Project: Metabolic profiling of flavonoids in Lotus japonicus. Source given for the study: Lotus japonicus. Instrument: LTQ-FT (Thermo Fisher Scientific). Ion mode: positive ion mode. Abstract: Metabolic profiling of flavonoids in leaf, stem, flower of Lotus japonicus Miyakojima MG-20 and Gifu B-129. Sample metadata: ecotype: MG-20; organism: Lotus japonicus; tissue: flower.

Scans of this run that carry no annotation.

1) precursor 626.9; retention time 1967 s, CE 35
465.0 191
303.1 999

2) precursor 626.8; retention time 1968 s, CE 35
464.9 192
303.2 999

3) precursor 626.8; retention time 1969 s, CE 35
465.0 168
303.1 999

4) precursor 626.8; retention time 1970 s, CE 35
465.0 186
303.2 999

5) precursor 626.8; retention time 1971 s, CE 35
465.0 168
303.1 999

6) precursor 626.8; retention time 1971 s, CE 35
465.0 165
303.1 999

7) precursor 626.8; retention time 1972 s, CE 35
465.0 154
303.1 999

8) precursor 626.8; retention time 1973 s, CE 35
464.9 153
303.1 999

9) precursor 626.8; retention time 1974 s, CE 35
465.0 149
303.1 999

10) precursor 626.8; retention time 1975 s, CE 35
464.9 149
303.1 999

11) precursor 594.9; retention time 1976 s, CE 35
449.1 43
433.0 999
287.1 277

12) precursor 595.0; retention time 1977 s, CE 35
449.2 34
433.0 999
287.1 298

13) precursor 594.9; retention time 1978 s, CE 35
449.1 39
433.0 999
287.1 285

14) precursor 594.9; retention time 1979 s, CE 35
449.0 49
433.0 999
287.1 264

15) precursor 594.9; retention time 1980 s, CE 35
449.2 33
433.0 999
287.1 250

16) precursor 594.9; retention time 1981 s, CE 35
449.2 40
433.0 999
287.1 266

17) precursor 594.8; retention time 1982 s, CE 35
449.1 41
433.0 999
287.1 262

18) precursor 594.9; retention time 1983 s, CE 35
449.0 42
433.0 999
287.1 272

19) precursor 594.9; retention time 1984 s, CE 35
449.1 44
433.0 999
287.1 278

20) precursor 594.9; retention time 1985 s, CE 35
449.0 37
433.1 999
287.1 255

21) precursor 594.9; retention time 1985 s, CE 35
449.0 47
433.0 999
287.1 251

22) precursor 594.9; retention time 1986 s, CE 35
449.0 44
433.0 999
287.1 247

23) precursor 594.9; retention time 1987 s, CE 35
449.2 40
433.0 999
287.2 257

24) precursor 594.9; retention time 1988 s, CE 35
449.2 44
433.1 999
287.1 280

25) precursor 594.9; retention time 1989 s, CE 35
449.0 48
433.0 999
287.1 287

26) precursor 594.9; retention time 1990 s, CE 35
449.1 40
433.0 999
287.1 253

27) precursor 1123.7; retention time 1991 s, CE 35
1107.8 54
1106.7 140
1105.6 216
1095.6 31
1067.7 164
1066.6 603
1065.6 999
1037.6 31
995.6 40
994.6 70

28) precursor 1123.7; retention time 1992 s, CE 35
1107.7 50
1106.6 128
1105.7 257
1095.7 36
1067.7 200
1066.6 626
1065.6 999
1038.6 33
1037.6 36
995.6 58
994.6 73

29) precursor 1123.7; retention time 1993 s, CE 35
1107.6 50
1106.6 149
1105.7 209
1067.7 187
1066.6 593
1065.6 999
995.6 47
994.6 71

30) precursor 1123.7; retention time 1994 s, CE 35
1107.7 60
1106.7 146
1105.6 225
1095.6 35
1067.7 176
1066.6 607
1065.7 999
1038.6 32
995.7 52
994.6 67

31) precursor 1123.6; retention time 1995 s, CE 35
1107.7 61
1106.7 151
1105.6 247
1067.7 170
1066.6 613
1065.6 999
995.7 40
994.6 81

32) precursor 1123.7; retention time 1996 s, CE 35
1107.6 58
1106.7 152
1105.6 247
1067.7 184
1066.6 615
1065.7 999
1037.7 39
995.6 45
994.6 65

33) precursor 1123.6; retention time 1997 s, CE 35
1107.7 62
1106.7 163
1105.6 232
1095.7 39
1067.6 183
1066.7 551
1065.6 999
1037.7 45
995.6 56
994.6 70

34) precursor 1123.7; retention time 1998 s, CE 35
1107.7 49
1106.7 154
1105.7 208
1067.7 198
1066.7 560
1065.7 999
1037.6 37
995.6 51
994.6 83

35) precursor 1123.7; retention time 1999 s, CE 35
1107.8 49
1106.7 132
1105.6 215
1095.6 31
1067.6 188
1066.6 646
1065.6 999
1038.6 35
1037.6 30
995.7 47
994.6 71

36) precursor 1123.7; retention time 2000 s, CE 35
1107.8 48
1106.7 146
1105.6 209
1067.8 187
1066.7 562
1065.6 999
1037.6 40
995.6 40
994.6 78

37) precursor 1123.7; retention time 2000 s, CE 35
1107.7 60
1106.7 143
1105.7 250
1095.6 40
1067.6 196
1066.7 663
1065.7 999
1037.7 34
995.7 40
994.6 78

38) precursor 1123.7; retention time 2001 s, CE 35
1107.8 50
1106.7 159
1105.6 256
1067.6 200
1066.6 626
1065.6 999
1037.6 42
995.6 48
994.6 70

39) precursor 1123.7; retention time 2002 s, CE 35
1107.6 57
1106.7 140
1105.7 242
1095.6 42
1067.7 196
1066.6 630
1065.6 999
1037.6 31
995.6 46
994.6 64
863.4 31

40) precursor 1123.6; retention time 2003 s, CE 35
1107.7 41
1106.6 153
1105.7 223
1095.6 41
1067.7 161
1066.7 620
1065.6 999
1037.6 37
995.6 31
994.6 73

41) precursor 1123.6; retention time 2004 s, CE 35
1107.7 55
1106.7 157
1105.7 235
1067.7 158
1066.7 634
1065.7 999
1038.7 30
1037.7 41
994.6 69

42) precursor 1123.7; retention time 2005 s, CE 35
1107.8 44
1106.7 160
1105.7 246
1096.7 30
1095.7 33
1067.6 192
1066.6 619
1065.6 999
1038.7 30
1037.7 51
995.6 41
994.5 59

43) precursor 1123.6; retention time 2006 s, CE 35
1107.8 35
1106.7 147
1105.7 232
1067.8 186
1066.7 613
1065.6 999
1038.7 31
1037.7 35
994.6 75

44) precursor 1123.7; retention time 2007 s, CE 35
1107.7 39
1106.6 149
1105.6 207
1095.6 36
1067.7 189
1066.7 557
1065.6 999
1037.7 31
995.7 43
994.6 66

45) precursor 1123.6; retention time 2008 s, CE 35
1107.7 54
1106.7 118
1105.6 221
1095.6 46
1067.6 182
1066.6 590
1065.6 999
1037.7 36
995.6 50
994.6 79

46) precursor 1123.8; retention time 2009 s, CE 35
1107.7 51
1106.7 138
1105.7 232
1095.6 35
1067.7 199
1066.7 620
1065.6 999
1038.6 32
995.6 53
994.6 76

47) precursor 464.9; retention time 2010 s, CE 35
303.1 999

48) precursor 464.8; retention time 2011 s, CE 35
303.1 999

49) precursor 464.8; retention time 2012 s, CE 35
303.1 999

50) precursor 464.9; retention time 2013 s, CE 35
303.1 999

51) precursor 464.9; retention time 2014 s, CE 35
303.1 999

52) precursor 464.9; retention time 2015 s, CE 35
303.1 999

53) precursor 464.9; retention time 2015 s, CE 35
303.0 999

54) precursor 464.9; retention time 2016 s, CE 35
303.1 999

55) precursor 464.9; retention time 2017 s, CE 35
303.1 999

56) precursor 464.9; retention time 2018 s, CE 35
303.1 999

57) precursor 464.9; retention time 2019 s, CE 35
303.1 999

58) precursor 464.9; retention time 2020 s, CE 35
303.1 999

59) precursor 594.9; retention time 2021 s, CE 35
433.1 999
287.1 304

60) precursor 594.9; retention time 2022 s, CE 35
433.0 999
287.1 310
